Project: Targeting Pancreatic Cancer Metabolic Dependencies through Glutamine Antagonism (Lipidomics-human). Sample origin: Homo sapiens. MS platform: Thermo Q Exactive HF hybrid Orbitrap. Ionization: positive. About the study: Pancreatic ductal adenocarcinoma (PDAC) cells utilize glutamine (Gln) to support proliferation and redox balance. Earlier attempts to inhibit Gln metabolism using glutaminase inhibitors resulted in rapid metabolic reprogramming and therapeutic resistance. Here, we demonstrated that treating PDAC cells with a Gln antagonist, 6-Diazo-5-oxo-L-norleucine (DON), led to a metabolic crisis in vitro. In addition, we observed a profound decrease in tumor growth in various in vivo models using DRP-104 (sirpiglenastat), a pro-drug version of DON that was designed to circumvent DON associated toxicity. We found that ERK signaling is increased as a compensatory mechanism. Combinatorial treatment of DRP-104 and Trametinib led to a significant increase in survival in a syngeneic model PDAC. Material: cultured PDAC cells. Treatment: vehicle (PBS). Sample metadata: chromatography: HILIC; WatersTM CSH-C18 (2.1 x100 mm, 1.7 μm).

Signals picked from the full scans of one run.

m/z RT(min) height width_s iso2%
77.736 0.14 4.3e4 16 -
77.759 0.14 4.2e4 9 -
121.503 0.14 3.8e4 22 -
121.525 0.14 2.6e4 15 -
485.928 0.14 2.3e4 30 -
77.725 0.14 2.2e4 18 -
136.048 0.16 1.6e5 8 -
166.087 0.16 1.1e5 11 -
90.056 0.16 9.1e4 9 -
179.064 0.16 8.0e4 11 -
120.081 0.16 7.2e4 26 -
70.066 0.16 6.3e4 11 -
115.064 0.16 5.6e4 12 -
684.203 0.16 4.3e4 11 35
221.074 0.16 3.8e4 9 -
139.119 0.16 3.7e4 5 -
126.078 0.16 3.4e4 11 -
156.139 0.16 3.2e4 13 -
163.123 0.16 3.0e4 9 -
87.045 0.16 2.7e4 12 -
121.458 0.16 2.4e4 8 -
121.437 0.16 2.1e4 13 -
114.044 0.19 7.9e4 11 -
112.062 0.19 4.0e4 12 -
75.056 0.19 2.8e4 13 -
165.113 0.19 2.6e4 12 -
610.183 0.19 2.6e4 15 -
130.087 0.22 9.5e4 13 -
117.103 0.22 3.3e4 15 -
129.066 0.22 3.0e4 138 -
133.086 0.22 2.8e4 19 -
183.005 0.22 2.6e4 15 -
150.092 0.22 2.6e4 12 -
112.076 0.22 2.0e4 73 -
102.092 0.25 1.3e5 20 -
111.056 0.25 1.3e5 130 -
86.061 0.25 1.1e5 78 -
125.082 0.25 1.1e5 138 -
136.022 0.25 7.6e4 16 -
167.013 0.25 5.9e4 11 -
107.071 0.25 3.6e4 28 -
168.123 0.25 3.2e4 15 -
314.217 0.25 3.1e4 42 -
172.170 0.25 2.5e4 19 -
122.060 0.25 2.1e4 15 -
89.060 0.27 6.3e4 44 -
74.061 0.27 4.9e4 20 -
347.242 0.27 2.9e4 73 -
120.066 0.27 2.4e4 15 -
139.087 0.27 2.0e4 22 -
228.232 0.29 9.3e4 26 -
186.186 0.29 7.0e4 16 -
135.102 0.29 5.1e4 27 -
213.160 0.29 3.5e4 28 -
170.097 0.29 3.3e4 32 -
97.040 0.29 2.7e4 18 -
155.070 0.29 2.3e4 81 -
364.269 0.31 3.0e4 59 -
173.081 0.31 2.3e4 12 -
121.459 0.34 3.1e4 18 -
144.928 0.36 1.2e5 126 -
115.095 0.36 5.1e4 127 -
136.950 0.39 2.6e4 124 -
168.946 0.41 3.4e4 126 -
274.910 0.41 2.4e4 125 -
77.759 0.45 2.1e4 24 -
127.073 0.47 5.0e4 138 -
253.165 0.50 9.0e4 96 -
77.737 0.52 2.1e4 15 -
77.760 0.52 1.8e4 11 -
217.107 0.59 7.6e4 65 -
121.503 0.59 2.7e4 15 -
173.081 0.59 2.2e4 20 -
137.082 0.61 3.2e4 5 -
163.098 0.61 2.8e4 5 -
149.082 0.61 2.2e4 17 -
77.759 0.61 2.1e4 16 -
77.760 0.63 2.1e4 11 -
268.893 0.67 2.5e4 121 -
123.081 0.67 1.9e4 127 -
144.950 0.76 2.8e4 23 -
199.170 0.76 2.1e4 125 -
212.150 0.81 2.8e4 25 -
121.504 0.83 2.6e4 35 -
77.759 0.83 2.2e4 26 -
77.737 0.85 2.0e4 9 -
77.758 0.94 2.0e4 12 -
84.045 0.96 2.2e4 130 -
139.123 0.99 6.6e4 80 -
77.736 0.99 2.1e4 11 -
162.929 1.05 5.2e4 114 -
173.081 1.05 2.1e4 30 -
234.128 1.05 2.1e4 83 -
77.736 1.05 2.0e4 12 -
112.051 1.10 1.3e5 130 -
261.121 1.10 4.5e4 118 -
212.039 1.10 3.2e4 28 -
99.092 1.12 9.6e4 102 -
199.076 1.12 3.2e4 123 -
222.222 1.12 2.5e4 119 -
